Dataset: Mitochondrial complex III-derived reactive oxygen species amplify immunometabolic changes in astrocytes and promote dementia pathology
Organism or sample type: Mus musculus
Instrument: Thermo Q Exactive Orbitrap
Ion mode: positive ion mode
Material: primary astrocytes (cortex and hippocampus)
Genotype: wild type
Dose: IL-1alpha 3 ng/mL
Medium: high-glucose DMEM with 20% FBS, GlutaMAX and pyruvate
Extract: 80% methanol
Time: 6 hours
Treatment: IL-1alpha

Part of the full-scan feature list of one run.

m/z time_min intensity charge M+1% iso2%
434.886 12.50 9.5e4 1 44 -
221.017 12.50 7.7e4 - - -
396.860 12.50 7.6e4 - - -
794.702 12.50 4.8e4 - - -
188.091 12.50 4.2e4 - - -
155.010 12.52 3.0e5 - - -
556.792 12.52 1.9e5 - - -
242.641 12.52 1.6e5 - - -
150.039 12.52 1.5e5 - - -
637.826 12.52 8.8e4 - - -
81.033 12.52 3.3e4 - - -
493.853 12.54 7.2e4 - - -
205.118 12.54 4.2e4 - - -
205.154 12.54 4.1e4 - - -
205.004 12.56 5.7e4 - - -
172.037 12.58 8.0e4 - - -
642.780 12.58 5.3e4 - - -
531.863 12.60 1.1e5 - - -
196.036 12.60 7.2e4 - - -
520.846 12.60 6.7e4 - - -
200.031 12.60 6.2e4 - - -
181.014 12.60 4.9e4 - - -
140.034 12.60 4.6e4 - - -
161.992 12.60 3.6e4 - - -
156.138 12.60 3.1e4 - - -
260.052 12.62 2.8e5 - - -
190.071 12.62 2.0e5 - - -
207.005 12.62 6.9e4 - - -
284.052 12.62 5.2e4 - - -
207.124 12.62 3.3e4 - - -
242.042 12.62 3.2e4 - - -
145.049 12.64 1.8e5 - - -
658.740 12.64 1.6e5 - - -
654.767 12.64 8.6e4 - - -
454.815 12.64 7.2e4 - - -
224.031 12.64 5.1e4 - - -
210.133 12.64 4.8e4 - - -
422.882 12.64 4.2e4 - - -
480.936 12.64 3.8e4 - - -
154.049 12.64 3.7e4 - - -
172.169 12.64 3.2e4 - - -
278.063 12.66 1.5e5 - - -
109.028 12.66 7.8e4 - - -
218.942 12.66 6.7e4 - - -
382.959 12.66 4.3e4 - - -
263.052 12.66 4.2e4 - - -
139.988 12.66 3.7e4 - - -
709.933 12.66 3.4e4 - - -
206.066 12.66 3.1e4 - - -
710.076 12.68 4.5e4 - - -
175.144 12.72 3.1e5 1 11 -
283.018 12.72 2.3e5 - - -
562.154 12.72 1.2e5 1 23 -
993.305 12.72 1.0e5 - - -
178.108 12.72 3.8e4 - - -
706.981 12.72 3.8e4 - - -
165.066 12.72 3.7e4 - - -
118.082 12.75 6.0e4 - - -
225.015 12.75 4.0e4 - - -
478.959 12.75 3.9e4 - - -
117.102 12.75 3.6e4 - - -
324.128 12.77 3.0e5 1 14 -
292.126 12.77 3.9e4 - - -
540.833 12.79 1.4e5 - - -
993.505 12.79 1.4e5 - - -
313.111 12.79 1.2e5 - - -
993.906 12.79 9.0e4 - - -
656.764 12.79 8.6e4 - - -
145.097 12.79 5.7e4 - - -
262.139 12.79 5.7e4 - - -
539.836 12.79 3.7e4 - - -
680.722 12.79 3.2e4 - - -
249.108 12.81 2.3e5 - - -
131.053 12.81 1.0e5 - - -
416.871 12.81 1.0e5 - - -
578.774 12.81 9.5e4 - - -
306.129 12.81 9.1e4 - - -
265.055 12.81 6.6e4 - - -
290.145 12.81 5.6e4 - - -
993.104 12.81 4.6e4 - - -
710.221 12.81 4.1e4 - - -
437.133 12.85 5.9e4 - - -
118.083 12.85 4.2e4 - - -
142.948 12.87 3.5e5 - - -
460.823 12.87 2.3e5 - - -
379.915 12.87 1.6e5 - - -
993.705 12.87 1.5e5 - - -
183.974 12.87 1.2e5 - - -
219.005 12.87 6.0e4 - - -
323.077 12.87 5.4e4 - - -
562.815 12.87 4.5e4 - - -
164.008 12.87 3.3e4 - - -
99.074 12.87 3.2e4 - - -
498.808 12.89 5.9e4 - - -
237.015 12.89 5.0e4 - - -
273.036 12.91 2.9e5 1 9 -
367.134 12.91 6.7e4 - - -
118.082 12.91 5.6e4 - - -
557.859 12.91 4.7e4 - - -
534.828 12.91 4.7e4 - - -
476.798 12.91 4.0e4 - - -
308.073 12.91 3.9e4 - - -
250.037 12.91 3.1e4 - - -
358.875 12.93 2.2e5 - - -
240.924 12.93 1.7e5 - - -
456.839 12.93 1.1e5 - - -
291.047 12.93 1.0e5 - - -
313.029 12.93 1.0e5 - - -
458.848 12.93 8.1e4 - - -
554.816 12.93 7.6e4 - - -
330.072 12.93 7.4e4 - - -
166.107 12.93 6.1e4 - - -
994.106 12.93 6.0e4 - - -
303.047 12.93 5.2e4 - - -
536.821 12.93 4.5e4 - - -
676.751 12.93 3.8e4 - - -
290.063 12.93 3.5e4 - - -
136.021 12.93 3.4e4 - - -
482.805 12.93 3.2e4 - - -
460.866 12.93 3.2e4 - - -
262.906 12.95 7.8e4 - - -
380.111 12.95 7.3e4 - - -
437.866 12.95 5.1e4 - - -
158.922 12.95 5.1e4 - - -
477.879 12.95 4.9e4 - - -
452.839 12.95 3.1e4 - - -
338.901 12.97 7.5e4 - - -
380.857 12.97 6.0e4 - - -
576.799 12.97 3.5e4 - - -
427.094 12.99 2.0e5 1 17 -
292.102 12.99 9.1e4 - - -
503.891 12.99 6.0e4 - - -
525.873 12.99 4.8e4 - - -
234.076 12.99 4.1e4 - - -
423.925 12.99 3.3e4 - - -
207.998 13.01 2.9e5 - - -
255.097 13.01 4.6e4 - - -
501.915 13.01 4.2e4 - - -
229.980 13.01 3.9e4 - - -
194.138 13.01 3.4e4 - - -
88.039 13.03 1.3e5 - - -
206.102 13.03 3.3e4 - - -
89.107 13.03 3.1e4 - - -
403.939 13.06 4.5e4 - - -
198.027 13.08 2.9e5 - - -
296.097 13.08 1.1e5 - - -
210.100 13.08 9.3e4 - - -
419.176 13.08 8.6e4 - - -
176.139 13.12 7.3e4 - - -
258.045 13.12 6.3e4 - - -
80.657 13.12 3.9e4 - - -
693.010 13.12 3.7e4 - - -
769.888 13.12 3.6e4 - - -
747.907 13.14 2.5e5 1 27 18
296.001 13.14 8.1e4 - - -
921.877 13.14 6.4e4 - - -
943.859 13.14 6.0e4 - - -
408.106 13.14 5.0e4 - - -
231.123 13.14 3.5e4 - - -
169.097 13.14 3.4e4 - - -
823.901 13.16 1.9e5 1 28 23
353.118 13.16 1.3e5 - - -
118.089 13.16 1.2e5 - - -
845.871 13.16 1.0e5 1 37 46
663.993 13.16 6.5e4 - - -
239.051 13.16 5.7e4 - - -
118.091 13.16 4.9e4 - - -
208.081 13.16 3.9e4 - - -
290.268 13.16 3.4e4 - - -
734.568 13.18 2.1e5 - - -
813.682 13.18 1.0e5 - - -
786.599 13.18 7.4e4 1 50 -
762.592 13.18 6.8e4 - - -
732.553 13.18 6.0e4 1 42 -
170.092 13.18 4.9e4 - - -
644.974 13.18 4.7e4 - - -
511.010 13.18 3.8e4 - - -
389.345 13.20 1.4e5 - - -
224.087 13.20 8.1e4 - - -
605.979 13.20 7.9e4 - - -
164.067 13.20 7.4e4 - - -
703.573 13.20 6.7e4 1 44 -
155.118 13.20 4.2e4 - - -
250.093 13.20 3.3e4 - - -
222.055 13.20 3.2e4 - - -
123.040 13.20 3.1e4 - - -
301.152 13.22 1.6e5 - - -
788.614 13.22 1.2e5 - - -
810.599 13.22 1.2e5 1 49 -
649.929 13.22 1.2e5 - - -
668.974 13.22 8.3e4 1 34 -
710.077 13.22 8.1e4 - - -
333.057 13.22 7.4e4 - - -
326.107 13.22 5.6e4 - - -
710.363 13.22 5.2e4 - - -
709.791 13.22 4.8e4 - - -
184.181 13.22 4.7e4 - - -
276.118 13.22 3.5e4 - - -
588.024 13.22 3.2e4 - - -
525.029 13.24 3.6e5 1 12 -
631.019 13.24 2.6e5 1 30 21
589.008 13.24 2.0e5 - - -
551.953 13.24 1.7e5 1 26 -
608.003 13.24 1.2e5 1 31 -
709.934 13.24 1.1e5 - - -
735.571 13.24 9.9e4 - - -
199.180 13.24 6.4e4 - - -
291.118 13.24 6.1e4 - - -
351.068 13.24 5.4e4 - - -
398.068 13.24 5.3e4 - - -
782.567 13.24 5.3e4 - - -
645.957 13.24 4.7e4 - - -
759.636 13.24 4.5e4 - - -
375.223 13.24 4.5e4 - - -
224.128 13.24 3.5e4 - - -
137.059 13.24 3.4e4 - - -
589.991 13.26 2.9e5 1 32 18
372.318 13.26 2.8e5 1 19 -
348.070 13.26 9.8e4 - - -
366.096 13.26 7.8e4 - - -
912.003 13.26 6.2e4 - - -
814.685 13.26 5.9e4 - - -
710.506 13.26 5.0e4 - - -
240.142 13.26 4.3e4 - - -
170.117 13.26 3.4e4 - - -
758.567 13.26 3.4e4 - - -
808.582 13.26 3.3e4 - - -
607.019 13.26 3.1e4 - - -
154.061 13.26 3.1e4 - - -
731.604 13.28 8.3e4 1 52 -
262.050 13.28 7.3e4 - - -
97.028 13.28 5.0e4 - - -
812.612 13.28 4.5e4 - - -
333.085 13.28 4.5e4 - - -
360.139 13.28 3.7e4 - - -
690.944 13.28 3.6e4 - - -
138.091 13.28 3.6e4 - - -
538.082 13.28 3.5e4 - - -
887.977 13.28 3.3e4 - - -
165.043 13.28 3.2e4 - - -
270.148 13.30 5.8e4 - - -
787.666 13.30 4.3e4 - - -
567.061 13.32 2.6e5 1 24 -
665.038 13.32 7.9e4 - - -
359.084 13.32 4.7e4 - - -
126.128 13.32 3.5e4 - - -
243.026 13.34 2.5e5 - - -
225.015 13.34 2.2e5 - - -
127.039 13.34 1.9e5 - - -
789.618 13.34 7.1e4 - - -
150.112 13.34 4.5e4 - - -
334.124 13.34 4.3e4 - - -
228.232 13.34 4.2e4 - - -
687.007 13.34 4.1e4 - - -
214.099 13.34 4.0e4 - - -
790.000 13.34 4.0e4 - - -
809.009 13.34 3.7e4 - - -
174.076 13.34 3.2e4 - - -
168.076 13.34 3.1e4 - - -
137.065 13.36 1.0e5 - - -
309.165 13.36 9.8e4 - - -
284.052 13.36 6.4e4 - - -
207.005 13.36 5.7e4 - - -
98.984 13.36 5.4e4 - - -
195.088 13.36 4.7e4 - - -
205.154 13.38 3.0e5 - - -
184.062 13.38 4.2e4 - - -
589.044 13.40 2.8e5 1 17 -
283.018 13.40 1.3e5 - - -
611.025 13.40 5.1e4 - - -
249.079 13.40 4.1e4 - - -
744.081 13.44 2.7e5 1 28 -
784.983 13.44 4.3e4 - - -
119.083 13.44 3.2e4 - - -
426.990 13.46 7.3e4 - - -
178.108 13.46 3.3e4 - - -
248.076 13.48 3.3e5 - - -
115.095 13.48 8.3e4 - - -
534.828 13.51 3.2e4 - - -
645.130 13.53 4.9e4 - - -
437.866 13.53 3.5e4 - - -
358.875 13.55 8.8e4 - - -
438.841 13.55 6.0e4 - - -
416.859 13.55 4.5e4 - - -
336.893 13.57 8.1e4 - - -
416.872 13.57 7.4e4 - - -
118.082 13.57 5.2e4 - - -
177.050 13.59 1.9e5 - - -
199.032 13.59 6.0e4 - - -
554.817 13.59 3.1e4 - - -
436.865 13.61 2.4e5 - - -
176.037 13.61 2.2e5 - - -
627.200 13.61 8.2e4 1 26 -
136.112 13.61 4.0e4 - - -
576.799 13.61 3.4e4 - - -
295.996 13.63 9.2e4 - - -
375.114 13.65 4.2e4 - - -
185.128 13.65 3.3e4 - - -
263.087 13.68 1.8e5 - - -
369.249 13.68 9.9e4 1 23 -
426.007 13.70 3.6e4 - - -
404.025 13.72 2.6e5 1 10 -
733.103 13.72 1.3e5 1 39 33
276.118 13.72 3.6e4 - - -
657.123 13.74 6.5e4 - - -
118.083 13.74 4.8e4 - - -
179.128 13.76 8.6e4 - - -
651.114 13.76 3.4e4 - - -
357.249 13.78 2.7e5 1 19 -
366.096 13.78 2.3e5 1 13 -
147.113 13.78 1.6e5 - - -
340.080 13.78 7.4e4 - - -
306.075 13.78 5.1e4 - - -
308.072 13.78 3.6e4 - - -
298.187 13.80 1.3e5 - - -
831.081 13.80 5.9e4 1 40 48
324.085 13.80 5.1e4 - - -
323.078 13.80 3.8e4 - - -
821.127 13.80 3.4e4 - - -
192.050 13.82 1.9e5 - - -
249.071 13.82 7.2e4 - - -
588.073 13.82 5.8e4 - - -
248.142 13.82 4.7e4 - - -
799.150 13.82 4.3e4 - - -
207.081 13.84 8.1e4 - - -
304.024 13.86 6.9e4 - - -
140.995 13.86 5.9e4 - - -
416.956 13.86 4.2e4 - - -
163.125 13.86 3.1e4 - - -
204.026 13.89 1.2e5 - - -
230.964 13.89 1.1e5 - - -
228.026 13.89 7.0e4 - - -
502.899 13.89 4.9e4 - - -
344.943 13.89 3.4e4 - - -
326.933 13.89 3.3e4 - - -
251.069 13.89 3.2e4 - - -
208.982 13.91 2.6e5 - - -
404.923 13.91 1.5e5 1 19 -
556.137 13.91 8.3e4 1 21 -
347.972 13.91 7.3e4 - - -
426.905 13.91 6.6e4 - - -
291.022 13.91 4.0e4 - - -
366.925 13.91 3.2e4 - - -
328.940 13.93 6.5e4 - - -
524.882 13.93 5.7e4 - - -
238.038 13.97 1.6e5 - - -
330.072 13.97 7.1e4 - - -
464.128 13.97 5.6e4 - - -
295.093 13.97 5.2e4 - - -
442.146 13.99 2.9e5 1 32 -
305.097 14.01 1.5e5 1 11 -
277.103 14.01 9.4e4 - - -
327.079 14.01 7.8e4 - - -
218.150 14.04 6.6e4 - - -
590.089 14.08 7.5e4 - - -
496.832 14.08 3.9e4 - - -
240.924 14.10 1.1e5 - - -
360.883 14.10 3.3e4 - - -
460.835 14.10 3.2e4 - - -
300.891 14.12 4.3e4 - - -
316.906 14.12 3.1e4 - - -
379.915 14.14 1.9e5 1 16 14
458.848 14.14 1.0e5 - - -
380.857 14.14 8.5e4 - - -
456.840 14.14 6.7e4 - - -
477.879 14.14 5.2e4 - - -
281.938 14.14 3.7e4 - - -
377.000 14.17 1.5e5 - - -
262.906 14.17 1.2e5 - - -
372.045 14.17 1.2e5 - - -
183.974 14.17 1.2e5 - - -
243.983 14.17 1.1e5 - - -
158.922 14.17 5.5e4 - - -
164.930 14.17 4.6e4 - - -
401.897 14.17 3.9e4 - - -
420.929 14.17 3.8e4 - - -
259.956 14.17 3.7e4 - - -
263.087 14.19 1.4e5 - - -
191.139 14.19 9.8e4 - - -
291.082 14.19 9.4e4 - - -
322.965 14.19 9.2e4 - - -
313.064 14.21 6.3e4 - - -
118.082 14.21 4.5e4 - - -
399.889 14.21 4.1e4 - - -
499.862 14.21 3.3e4 - - -
506.871 14.27 3.6e4 - - -
249.071 14.30 2.6e5 1 8 -
386.912 14.30 7.9e4 - - -
212.953 14.32 8.1e4 - - -
271.053 14.32 3.7e4 - - -
438.977 14.32 3.4e4 - - -
329.962 14.34 4.4e4 - - -
246.967 14.36 3.7e4 - - -
190.971 14.38 1.4e5 - - -
207.081 14.38 7.6e4 - - -
237.196 14.38 7.1e4 - - -
118.082 14.38 5.3e4 - - -
772.903 14.38 4.4e4 - - -
569.953 14.38 4.4e4 - - -
604.921 14.40 3.1e5 1 23 18
